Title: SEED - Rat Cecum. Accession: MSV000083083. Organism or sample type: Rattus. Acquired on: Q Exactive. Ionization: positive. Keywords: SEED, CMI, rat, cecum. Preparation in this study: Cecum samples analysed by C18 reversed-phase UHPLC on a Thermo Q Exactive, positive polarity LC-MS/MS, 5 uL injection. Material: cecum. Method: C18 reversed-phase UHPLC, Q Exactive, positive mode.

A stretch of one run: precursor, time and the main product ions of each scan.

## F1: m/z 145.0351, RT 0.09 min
masses = [122.019,84.960,121.966,97.007,102.970,126.955];
heights = [100,26,15,8,3,3];

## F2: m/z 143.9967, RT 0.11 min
masses = [84.960,122.019,120.023,102.970,97.008,102.948,121.966,78.997,120.981];
heights = [100,36,33,20,10,5,5,3,2];

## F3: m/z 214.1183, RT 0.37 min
masses = [214.120,82.065,196.108,114.066,70.065,55.055,101.060,87.044,195.113,84.081,115.050,125.071,168.065,123.091];
heights = [100,56,52,24,17,12,11,9,9,8,8,8,6,6];

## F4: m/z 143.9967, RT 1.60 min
masses = [84.960,122.019,120.023,102.970,97.008,121.966,120.981,120.965,102.013,78.997];
heights = [100,39,34,14,10,5,2,2,2,2];

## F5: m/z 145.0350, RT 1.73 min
masses = [122.019,84.960,121.966,97.007,104.008,62.929];
heights = [100,18,10,7,2,2];

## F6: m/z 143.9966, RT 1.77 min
masses = [84.960,120.023,122.019,102.970,97.008,121.966,78.997,120.980];
heights = [100,37,34,16,9,6,3,2];

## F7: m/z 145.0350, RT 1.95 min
masses = [122.019,84.960,121.966,97.008,104.009];
heights = [100,17,15,10,3];

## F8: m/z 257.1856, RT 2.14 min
masses = [257.186,140.068,153.962,143.096,175.898,151.172,60.064];
heights = [100,26,4,4,4,3,3];

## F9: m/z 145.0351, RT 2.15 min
masses = [122.019,121.966,84.960,97.008,104.009,62.930];
heights = [100,20,14,7,2,2];

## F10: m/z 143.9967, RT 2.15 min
masses = [84.960,122.019,120.023,97.007,102.970,121.966,102.013,120.981,62.929,78.997,120.965];
heights = [100,68,54,19,15,14,6,3,3,3,2];

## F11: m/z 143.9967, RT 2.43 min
masses = [84.960,120.023,122.019,97.008,121.966,102.970,78.997,102.013,62.929,60.987,120.980,103.956];
heights = [100,72,62,24,19,16,7,6,3,3,3,2];

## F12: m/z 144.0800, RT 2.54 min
masses = [122.019,84.960,144.081,121.966,120.023,102.970,97.007,62.929,103.956,117.070,104.009,78.997,120.981];
heights = [100,96,49,27,16,14,10,3,3,3,2,2,2];

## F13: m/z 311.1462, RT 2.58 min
masses = [311.146,293.169,96.045,84.081,132.002,61.040];
heights = [100,18,16,11,10,8];

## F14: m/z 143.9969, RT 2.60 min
masses = [84.960,122.019,120.023,97.008,121.966,102.970,102.013,62.930,78.997,120.981,104.009,60.987];
heights = [100,64,60,20,19,16,6,6,5,3,2,2];

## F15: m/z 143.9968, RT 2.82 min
masses = [84.960,122.019,120.023,121.966,102.970,97.007,102.013,78.997,103.956,120.981,62.929,60.987];
heights = [100,75,62,30,19,18,4,4,3,2,2,2];

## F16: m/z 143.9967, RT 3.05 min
masses = [84.960,122.019,120.023,121.966,97.007,102.970,102.013,62.929,103.054,78.997,79.018,128.062,60.958,60.987];
heights = [100,87,72,34,27,13,10,8,6,3,3,3,3,2];

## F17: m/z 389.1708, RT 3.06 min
masses = [389.171,289.117,304.360,202.963,117.846,161.088,73.099];
heights = [100,38,7,5,5,5,4];

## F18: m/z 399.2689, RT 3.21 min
masses = [399.268,392.777,374.688,86.097];
heights = [100,7,7,6];

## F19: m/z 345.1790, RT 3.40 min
masses = [327.167,345.177,190.084,178.084,202.083,135.000,109.063];
heights = [100,68,31,13,7,6,5];

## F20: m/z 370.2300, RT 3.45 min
masses = [370.226,353.246,265.120,313.940,99.915,154.898,311.747,144.950,199.078];
heights = [100,15,13,12,12,11,11,11,11];

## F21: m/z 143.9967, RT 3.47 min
masses = [84.960,122.019,120.023,121.966,97.008,102.970,78.997,62.929,60.958,103.955,102.013,120.981,79.018,104.008];
heights = [100,94,81,42,26,14,9,8,7,4,4,4,4,3];

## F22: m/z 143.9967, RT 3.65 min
masses = [122.019,84.960,120.023,121.966,97.007,102.970,103.955,79.018,78.997,102.013,104.008,103.054,120.980,62.929];
heights = [100,97,73,52,24,14,11,11,8,5,4,4,3,3];

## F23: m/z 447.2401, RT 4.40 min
masses = [108.048,133.100,160.002,57.071,68.978];
heights = [100,22,19,18,16];

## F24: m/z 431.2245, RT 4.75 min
masses = [431.224,413.307,319.241,109.101,131.167,159.116,154.181];
heights = [100,4,3,3,3,2,2];

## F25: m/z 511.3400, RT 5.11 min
masses = [511.345,467.350,447.218,429.207,448.220,411.198,312.720,202.252];
heights = [100,15,5,4,3,3,2,2];

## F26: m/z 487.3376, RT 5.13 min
masses = [487.342,447.219,429.208,411.197,409.181,425.305,464.228,240.239,104.868,58.963];
heights = [100,40,25,14,2,2,2,2,1,1];

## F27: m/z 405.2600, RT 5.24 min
masses = [405.264,81.070,161.132,159.117,133.101,135.116,121.101,351.233,95.085,177.128,185.131,83.058,93.070,103.859];
heights = [100,15,10,10,9,9,8,8,8,8,7,7,7,7];

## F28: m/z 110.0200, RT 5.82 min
masses = [87.004,77.999,67.055,96.009,72.937,88.004,90.948,81.070];
heights = [100,17,12,9,4,3,3,3];

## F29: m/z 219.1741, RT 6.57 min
masses = [219.171,57.070,154.974,67.975,123.159,69.899,50.924,176.142,186.786];
heights = [100,12,9,6,6,5,5,5,5];

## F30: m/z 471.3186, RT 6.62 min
masses = [471.317,155.010,98.984,450.934,56.083];
heights = [100,11,9,8,5];

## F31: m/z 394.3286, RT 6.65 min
masses = [394.329,352.281,353.286,352.807];
heights = [100,30,13,6];

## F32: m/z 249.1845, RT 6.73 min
masses = [135.117,249.182,95.085,121.101,107.085,189.164,93.070,119.085,133.101,193.122,81.070,153.091,231.174,149.096];
heights = [100,97,46,46,43,32,27,26,18,13,12,11,10,10];

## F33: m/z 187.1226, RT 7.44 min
masses = [187.123,88.021,122.964,145.980,83.085,74.988,137.825];
heights = [100,21,7,4,4,3,3];

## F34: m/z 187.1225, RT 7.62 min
masses = [187.123,88.022,122.965,110.001,179.805,145.102,121.043];
heights = [100,13,13,3,3,3,2];

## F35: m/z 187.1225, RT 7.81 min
masses = [187.123,122.965,88.022,96.957];
heights = [100,18,15,3];

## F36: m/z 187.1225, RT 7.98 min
masses = [187.123,88.022,122.964,145.980,83.085,154.955,61.977,110.032];
heights = [100,14,8,4,3,3,2,2];

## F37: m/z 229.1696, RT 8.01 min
masses = [229.170,103.040];
heights = [100,3];

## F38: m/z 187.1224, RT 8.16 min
masses = [187.123,88.021,122.964];
heights = [100,14,13];

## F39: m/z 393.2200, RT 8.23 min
masses = [329.177,347.188,309.151,311.167,327.161,307.134,316.289,321.229,126.033];
heights = [100,32,27,24,9,9,5,4,3];

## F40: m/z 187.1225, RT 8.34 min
masses = [187.122,122.964,88.021,145.981,146.072,83.085];
heights = [100,11,8,2,2,2];

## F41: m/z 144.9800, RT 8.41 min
masses = [121.966,62.929,103.956,144.982];
heights = [100,19,12,4];

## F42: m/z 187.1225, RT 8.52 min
masses = [187.123,122.965,88.021,83.086,139.017,146.182,135.932,145.980,75.925];
heights = [100,10,7,2,2,1,1,1,1];

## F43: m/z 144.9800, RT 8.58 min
masses = [121.966,62.929,103.955,144.982];
heights = [100,18,12,5];

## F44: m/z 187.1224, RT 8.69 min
masses = [187.122,88.021,122.964,172.099,145.164,182.905,83.085,136.921,111.930,84.988];
heights = [100,8,6,1,1,1,1,1,1,1];

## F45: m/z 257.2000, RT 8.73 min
masses = [257.201,173.988,87.977,181.011,122.108];
heights = [100,13,12,6,5];

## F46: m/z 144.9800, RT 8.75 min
masses = [121.966,62.929,103.955,144.982];
heights = [100,17,14,4];

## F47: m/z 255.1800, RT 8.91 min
masses = [102.121,235.881,111.952,78.111];
heights = [100,85,83,68];

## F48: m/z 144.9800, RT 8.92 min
masses = [121.966,62.929,103.955,144.982,120.965];
heights = [100,18,12,4,2];

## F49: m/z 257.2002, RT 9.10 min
masses = [257.201,173.989,87.977,233.899,170.933,163.064,62.998,60.051];
heights = [100,11,10,7,6,5,5,4];

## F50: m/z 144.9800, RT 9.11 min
masses = [121.966,62.929,103.955,144.982,120.965];
heights = [100,21,14,4,2];

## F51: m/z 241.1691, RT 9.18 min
masses = [241.169,68.008];
heights = [100,4];

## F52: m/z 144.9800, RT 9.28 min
masses = [121.966,62.929,103.955,144.982];
heights = [100,19,12,5];

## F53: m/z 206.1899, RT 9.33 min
masses = [206.190,115.964,133.975,184.001,162.127,165.991,113.963,114.966,165.113,148.111,116.053,116.972];
heights = [100,85,22,10,8,7,4,4,3,3,3,2];

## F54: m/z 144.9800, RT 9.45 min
masses = [121.966,62.929,103.955,144.982];
heights = [100,19,13,4];

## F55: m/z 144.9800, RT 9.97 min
masses = [121.966,62.929,103.956,144.982];
heights = [100,16,11,3];

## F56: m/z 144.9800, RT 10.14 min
masses = [121.966,62.929,103.955,144.982];
heights = [100,21,13,5];

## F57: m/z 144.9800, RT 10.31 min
masses = [121.966,62.929,103.956,144.982,120.965];
heights = [100,16,13,2,2];

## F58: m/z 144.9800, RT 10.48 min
masses = [121.966,62.929,103.955];
heights = [100,19,11];

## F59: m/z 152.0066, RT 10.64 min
masses = [88.004,97.009,100.014,68.050,115.964,111.020,138.980,55.961];
heights = [100,48,23,18,13,11,11,8];

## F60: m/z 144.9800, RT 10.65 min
masses = [121.966,62.929,103.955];
heights = [100,18,14];

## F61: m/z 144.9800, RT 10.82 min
masses = [121.966,62.929,103.955];
heights = [100,16,13];

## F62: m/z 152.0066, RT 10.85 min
masses = [88.004,97.009,115.964,111.020,100.013,109.016,78.999,78.046];
heights = [100,44,19,11,7,6,6,4];

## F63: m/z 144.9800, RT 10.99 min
masses = [121.966,62.929,103.955,144.982];
heights = [100,22,15,2];

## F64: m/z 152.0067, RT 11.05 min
masses = [88.004,97.009,89.002,115.964,100.014,128.955,68.050];
heights = [100,38,16,14,12,9,8];

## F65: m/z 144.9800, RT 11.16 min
masses = [121.966,62.929,103.955,144.982];
heights = [100,21,13,3];

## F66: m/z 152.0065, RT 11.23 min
masses = [97.010,88.004,73.043,138.981,68.050];
heights = [100,79,60,48,43];

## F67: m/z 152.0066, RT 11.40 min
masses = [88.004,97.010,115.964,89.002,86.034];
heights = [100,61,16,15,11];
